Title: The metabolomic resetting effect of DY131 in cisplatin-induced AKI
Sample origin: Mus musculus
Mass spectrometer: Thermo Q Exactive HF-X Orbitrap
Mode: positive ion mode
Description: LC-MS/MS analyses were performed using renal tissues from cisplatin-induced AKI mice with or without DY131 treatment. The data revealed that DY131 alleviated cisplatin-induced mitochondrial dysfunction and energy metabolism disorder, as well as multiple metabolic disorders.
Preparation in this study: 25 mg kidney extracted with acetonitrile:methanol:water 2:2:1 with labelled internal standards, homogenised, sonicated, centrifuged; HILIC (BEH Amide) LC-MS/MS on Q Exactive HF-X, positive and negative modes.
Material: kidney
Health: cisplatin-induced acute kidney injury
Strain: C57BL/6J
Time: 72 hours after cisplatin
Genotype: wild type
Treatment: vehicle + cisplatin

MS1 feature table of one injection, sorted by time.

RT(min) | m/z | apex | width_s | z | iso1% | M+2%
7.50 | 412.1 | 1.1e5 | 6 | - | - | -
7.50 | 559.1 | 9.3e4 | 4 | - | - | -
7.50 | 380.1 | 8.0e4 | 5 | - | - | -
7.50 | 223.1 | 6.5e4 | 6 | - | - | -
7.50 | 485.1 | 6.3e4 | 5 | - | - | -
7.50 | 402.1 | 3.6e4 | 5 | - | - | -
7.50 | 198.1 | 1.8e4 | 17 | - | - | -
7.50 | 425.1 | 1.8e4 | 7 | - | - | -
7.51 | 426.0 | 2.7e5 | 6 | - | - | -
7.51 | 184.1 | 2.2e5 | 6 | - | - | -
7.51 | 468.1 | 1.8e5 | 6 | - | - | -
7.51 | 282.1 | 9.5e4 | 5 | - | - | -
7.51 | 255.1 | 9.2e4 | 6 | - | - | -
7.51 | 450.1 | 5.4e4 | 5 | - | - | -
7.51 | 233.1 | 5.2e4 | 5 | - | - | -
7.53 | 208.2 | 2.9e5 | 30 | - | - | -
7.53 | 347.2 | 2.2e5 | 4 | - | - | -
7.53 | 298.1 | 2.0e5 | 5 | - | - | -
7.53 | 346.2 | 4.5e4 | 7 | - | - | -
7.53 | 131.1 | 4.3e4 | 4 | - | - | -
7.53 | 74.1 | 3.9e4 | 49 | - | - | -
7.53 | 395.2 | 3.5e4 | 9 | - | - | -
7.53 | 408.2 | 2.7e4 | 8 | - | - | -
7.53 | 322.2 | 2.4e4 | 17 | - | - | -
7.53 | 161.0 | 1.8e4 | 9 | - | - | -
7.54 | 235.1 | 3.8e5 | 4 | 1 | 11 | -
7.54 | 218.1 | 7.4e4 | 5 | - | - | -
7.54 | 565.1 | 6.9e4 | 6 | - | - | -
7.54 | 317.1 | 4.1e4 | 8 | - | - | -
7.54 | 200.1 | 3.4e4 | 16 | - | - | -
7.54 | 211.1 | 2.2e4 | 21 | - | - | -
7.54 | 181.2 | 2.1e4 | 14 | - | - | -
7.56 | 168.1 | 2.8e5 | 5 | - | - | -
7.56 | 288.3 | 1.9e5 | 17 | - | - | -
7.56 | 195.0 | 1.9e5 | 8 | - | - | -
7.56 | 405.0 | 1.5e5 | 5 | - | - | -
7.56 | 332.1 | 1.0e5 | 6 | - | - | -
7.56 | 260.0 | 6.0e4 | 6 | - | - | -
7.56 | 133.1 | 5.6e4 | 17 | - | - | -
7.56 | 304.0 | 5.5e4 | 6 | - | - | -
7.56 | 646.0 | 3.4e4 | 5 | - | - | -
7.56 | 82.1 | 1.5e4 | 14 | - | - | -
7.57 | 262.1 | 4.0e5 | 5 | 1 | 29 | -
7.57 | 96.0 | 3.9e5 | 6 | - | - | -
7.57 | 126.1 | 2.3e5 | 6 | - | - | -
7.57 | 118.1 | 2.0e5 | 7 | - | - | -
7.57 | 630.1 | 1.9e5 | 5 | - | - | -
7.57 | 508.1 | 1.2e5 | 7 | 1 | 23 | -
7.57 | 427.0 | 9.7e4 | 6 | - | - | -
7.57 | 625.1 | 9.1e4 | 6 | - | - | -
7.57 | 127.0 | 5.3e4 | 6 | - | - | -
7.57 | 257.0 | 4.7e4 | 5 | - | - | -
7.57 | 498.1 | 4.4e4 | 6 | - | - | -
7.57 | 848.1 | 3.9e4 | 4 | - | - | -
7.57 | 251.0 | 3.4e4 | 7 | - | - | -
7.57 | 159.1 | 2.9e4 | 4 | - | - | -
7.59 | 343.1 | 3.2e4 | 7 | - | - | -
7.59 | 384.1 | 2.3e4 | 16 | - | - | -
7.61 | 261.1 | 1.3e5 | 5 | - | - | -
7.61 | 336.1 | 5.3e4 | 11 | - | - | -
7.61 | 271.1 | 3.3e4 | 20 | - | - | -
7.61 | 542.1 | 1.7e4 | 4 | - | - | -
7.62 | 664.1 | 3.8e5 | 5 | 1 | 31 | -
7.62 | 361.1 | 3.5e5 | 6 | 1 | 9 | -
7.62 | 364.1 | 2.3e5 | 8 | - | - | -
7.62 | 310.1 | 7.6e4 | 12 | - | - | -
7.64 | 182.1 | 2.2e5 | 5 | - | - | -
7.64 | 382.1 | 7.0e4 | 5 | - | - | -
7.64 | 400.1 | 3.0e4 | 5 | - | - | -
7.64 | 195.1 | 2.6e4 | 21 | - | - | -
7.64 | 273.0 | 1.2e4 | 6 | - | - | -
7.65 | 335.1 | 1.8e5 | 4 | - | - | -
7.65 | 143.1 | 1.5e5 | 7 | - | - | -
7.65 | 493.1 | 7.7e4 | 22 | - | - | -
7.65 | 292.1 | 6.1e4 | 10 | - | - | -
7.65 | 232.1 | 6.0e4 | 4 | - | - | -
7.65 | 260.1 | 3.8e4 | 5 | - | - | -
7.65 | 379.1 | 2.3e4 | 23 | - | - | -
7.67 | 338.1 | 1.1e5 | 4 | - | - | -
7.67 | 369.0 | 6.8e4 | 7 | - | - | -
7.67 | 200.1 | 2.9e4 | 9 | - | - | -
7.67 | 193.0 | 2.0e4 | 30 | - | - | -
7.68 | 375.1 | 1.6e5 | 8 | - | - | -
7.68 | 233.1 | 9.9e4 | 7 | - | - | -
7.68 | 620.1 | 4.5e4 | 5 | - | - | -
7.68 | 196.0 | 3.3e4 | 28 | - | - | -
7.68 | 842.1 | 2.3e4 | 10 | - | - | -
7.68 | 215.1 | 1.6e4 | 14 | - | - | -
7.68 | 273.1 | 1.4e4 | 9 | - | - | -
7.70 | 325.0 | 2.2e5 | 4 | 1 | 10 | -
7.70 | 284.2 | 4.6e4 | 29 | - | - | -
7.70 | 319.1 | 4.1e4 | 8 | - | - | -
7.70 | 436.1 | 2.9e4 | 19 | - | - | -
7.70 | 287.1 | 2.0e4 | 6 | - | - | -
7.70 | 312.2 | 1.5e4 | 7 | - | - | -
7.72 | 302.1 | 3.1e5 | 6 | 1 | 8 | -
7.72 | 284.1 | 2.9e5 | 6 | - | - | -
7.72 | 265.0 | 2.2e5 | 6 | 1 | 27 | -
7.72 | 568.2 | 1.7e5 | 6 | 1 | 20 | -
7.72 | 341.0 | 1.4e5 | 5 | - | - | -
